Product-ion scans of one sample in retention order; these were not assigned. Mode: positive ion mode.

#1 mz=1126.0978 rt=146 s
188.0696 35
189.0791 17
205.0970 100
206.1018 18
227.0794 22
243.0586 21
372.0789 15
485.3771 19
581.2891 16
921.9930 19

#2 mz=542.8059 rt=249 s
129.1013 17
183.1476 14
213.0879 14
229.1576 14
230.1131 41
263.1385 65
296.1990 27
331.1638 14
360.1929 100
361.1976 38

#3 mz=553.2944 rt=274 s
183.1122 31
183.1515 16
200.1393 100
201.1350 21
211.1428 13
228.1327 30
263.1385 23
360.1921 24
449.1339 13
477.3001 16

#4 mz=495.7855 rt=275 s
98.0593 53
132.1017 54
169.1338 60
171.1140 80
197.1286 53
296.2003 54
298.1810 53
376.2249 52
445.2614 52
473.2743 100

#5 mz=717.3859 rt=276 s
200.1410 23
211.1474 18
229.1543 25
245.1128 100
246.1127 28
344.1837 30
496.3176 30
508.2742 69
583.3253 84
584.3165 29

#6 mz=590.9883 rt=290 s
84.0458 16
120.0797 21
200.1400 100
228.1308 17
259.1216 17
316.1507 16
327.9694 15
436.2560 16
460.5041 16
580.3360 18

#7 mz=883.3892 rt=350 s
81.0351 12
133.0627 12
195.2134 19
234.1115 13
320.1218 12
355.0611 15
370.8951 16
394.9994 13
453.1886 100
454.1951 34

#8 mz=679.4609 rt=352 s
150.0272 15
223.0553 14
324.1540 15
383.9604 13
416.9152 15
443.1427 16
475.1360 13
508.8630 16
553.0352 13
679.4650 100

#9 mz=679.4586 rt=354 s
121.0400 15
151.0059 13
229.0203 12
302.8928 14
335.2199 12
352.3020 15
357.0792 13
379.9349 14
437.1923 13
679.4596 100

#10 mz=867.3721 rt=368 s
437.1889 11
438.2006 4
453.1681 100
454.1706 26
455.1667 19
456.1755 4

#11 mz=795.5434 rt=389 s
187.0921 14
377.2620 13
409.1659 12
418.9871 11
482.9975 12
490.9992 13
517.0744 12
617.9888 13
685.9833 13
795.5436 100

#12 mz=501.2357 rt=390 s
278.7636 11
317.1428 40
318.1442 9
326.1501 10
334.3157 10
335.1502 100
353.1622 73
354.1660 15
409.1857 78
410.1931 11

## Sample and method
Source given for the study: Homo sapiens
Instrument: maXis
Preparation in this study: Isolates grown on Todd Hewitt agar plates, extracted and analyzed by LC-MS on a maXis qTOF.
Material: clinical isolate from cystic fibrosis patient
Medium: Todd Hewitt agar
Data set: CF Strains Todd Hewitt Agar
